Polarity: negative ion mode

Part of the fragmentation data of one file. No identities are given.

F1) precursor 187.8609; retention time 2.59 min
187.861 / 100

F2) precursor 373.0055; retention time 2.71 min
373.005 / 100
354.995 / 17
328.997 / 13
251.002 / 13
327.000 / 12
202.079 / 6

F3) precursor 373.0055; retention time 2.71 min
373.005 / 100

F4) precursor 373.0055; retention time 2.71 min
373.005 / 100
251.002 / 92
248.015 / 28
171.983 / 24

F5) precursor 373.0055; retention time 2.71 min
373.006 / 100
251.002 / 91

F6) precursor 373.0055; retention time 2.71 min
373.006 / 100
354.995 / 16
328.998 / 13
327.001 / 13
251.002 / 11
202.079 / 8

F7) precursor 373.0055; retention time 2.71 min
373.006 / 100
251.002 / 90

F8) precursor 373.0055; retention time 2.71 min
373.006 / 100
354.995 / 18
251.002 / 12
327.001 / 12
328.998 / 10
202.079 / 8

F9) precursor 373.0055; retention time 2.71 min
373.006 / 100
354.995 / 19
327.001 / 12
251.002 / 10
248.015 / 8

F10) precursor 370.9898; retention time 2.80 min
327.001 / 100
370.990 / 12
248.015 / 11
251.002 / 9

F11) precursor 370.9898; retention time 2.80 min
327.001 / 100
370.990 / 15
251.002 / 15

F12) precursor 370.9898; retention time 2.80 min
327.000 / 100
251.002 / 67
248.015 / 28
171.984 / 27

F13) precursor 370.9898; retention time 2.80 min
327.000 / 100
251.002 / 62

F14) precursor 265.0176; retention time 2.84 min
265.018 / 100

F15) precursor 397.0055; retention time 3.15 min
251.002 / 100
397.006 / 74
171.984 / 34
202.079 / 13
248.015 / 11

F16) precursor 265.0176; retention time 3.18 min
265.018 / 100
124.017 / 18

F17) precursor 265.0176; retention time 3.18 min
265.018 / 100
124.017 / 21

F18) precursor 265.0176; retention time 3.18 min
265.018 / 100
124.017 / 22

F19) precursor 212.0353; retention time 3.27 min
212.035 / 100

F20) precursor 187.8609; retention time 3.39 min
187.861 / 100

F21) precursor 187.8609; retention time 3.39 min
141.868 / 100

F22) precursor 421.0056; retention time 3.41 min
421.007 / 100
341.049 / 9

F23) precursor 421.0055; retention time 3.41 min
421.006 / 100
251.002 / 29

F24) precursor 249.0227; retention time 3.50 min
249.023 / 100

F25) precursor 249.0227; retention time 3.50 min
249.023 / 100
108.022 / 6

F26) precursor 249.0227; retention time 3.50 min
249.023 / 100
108.022 / 6

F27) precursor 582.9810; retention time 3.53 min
582.982 / 100
64.776 / 5

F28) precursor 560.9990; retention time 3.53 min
560.999 / 100
481.042 / 11

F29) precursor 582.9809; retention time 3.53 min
582.981 / 100
202.079 / 7

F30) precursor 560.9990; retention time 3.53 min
560.999 / 100
481.042 / 11

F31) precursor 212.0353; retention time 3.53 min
212.035 / 100
202.079 / 4

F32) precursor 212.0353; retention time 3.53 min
212.035 / 100
202.079 / 4

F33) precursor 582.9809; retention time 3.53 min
582.981 / 100
64.776 / 5

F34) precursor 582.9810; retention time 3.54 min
582.981 / 100
171.984 / 21

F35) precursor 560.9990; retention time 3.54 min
560.999 / 100
481.042 / 37

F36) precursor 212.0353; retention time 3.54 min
212.035 / 100
202.079 / 3

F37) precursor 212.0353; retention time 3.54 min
212.035 / 100
202.079 / 5

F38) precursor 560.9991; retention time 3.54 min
560.999 / 100
481.042 / 38

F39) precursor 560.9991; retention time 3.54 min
560.999 / 100
481.042 / 39

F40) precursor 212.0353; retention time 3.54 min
212.035 / 100
